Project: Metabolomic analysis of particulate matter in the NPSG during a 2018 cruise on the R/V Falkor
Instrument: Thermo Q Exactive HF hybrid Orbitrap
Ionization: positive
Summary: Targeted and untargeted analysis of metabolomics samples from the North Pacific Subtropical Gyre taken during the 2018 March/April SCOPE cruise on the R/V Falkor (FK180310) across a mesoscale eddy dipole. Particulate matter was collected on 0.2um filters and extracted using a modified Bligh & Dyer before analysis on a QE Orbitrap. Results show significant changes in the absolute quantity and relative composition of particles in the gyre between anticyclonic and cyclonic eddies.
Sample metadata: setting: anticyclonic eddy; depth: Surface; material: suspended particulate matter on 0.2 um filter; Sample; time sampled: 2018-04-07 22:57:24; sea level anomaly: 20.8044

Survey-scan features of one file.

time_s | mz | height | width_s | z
329 | 392.264 | 5.9e4 | 30 | -
329 | 126.092 | 5.4e4 | 11 | -
330 | 273.133 | 9.9e4 | 336 | -
330 | 273.170 | 5.6e4 | 14 | -
330 | 183.113 | 5.0e4 | 6 | -
331 | 149.060 | 5.0e4 | 21 | -
332 | 165.988 | 6.0e4 | 11 | -
332 | 223.096 | 5.6e4 | 7 | -
332 | 140.107 | 4.6e4 | 9 | -
333 | 119.992 | 8.3e4 | 16 | -
333 | 137.133 | 4.2e4 | 5 | -
334 | 157.086 | 2.0e5 | 351 | -
334 | 325.201 | 7.9e4 | 358 | -
334 | 359.206 | 5.3e4 | 6 | -
334 | 365.236 | 5.0e4 | 6 | -
335 | 271.190 | 6.1e4 | 10 | -
335 | 147.081 | 6.0e4 | 9 | -
335 | 358.222 | 7.6e4 | 24 | -
336 | 84.012 | 7.3e4 | 116 | -
336 | 251.985 | 6.1e4 | 7 | -
336 | 183.077 | 6.0e4 | 7 | -
336 | 122.072 | 5.6e4 | 5 | -
336 | 466.265 | 5.5e4 | 4 | -
337 | 292.175 | 3.1e5 | 336 | -
337 | 195.102 | 1.6e5 | 432 | -
337 | 271.154 | 1.5e5 | 438 | -
337 | 170.089 | 1.2e5 | 301 | -
337 | 227.212 | 9.1e4 | 308 | -
337 | 165.128 | 9.0e4 | 330 | -
337 | 209.085 | 8.0e4 | 21 | -
337 | 78.956 | 7.8e4 | 11 | -
337 | 281.138 | 7.3e4 | 121 | -
337 | 258.170 | 7.1e4 | 5 | -
337 | 434.275 | 6.4e4 | 35 | -
337 | 284.149 | 5.5e4 | 15 | -
338 | 295.190 | 9.1e4 | 233 | -
338 | 239.164 | 9.1e4 | 368 | -
338 | 450.270 | 8.5e4 | 296 | -
338 | 108.081 | 6.3e4 | 27 | -
339 | 262.165 | 3.3e5 | 466 | -
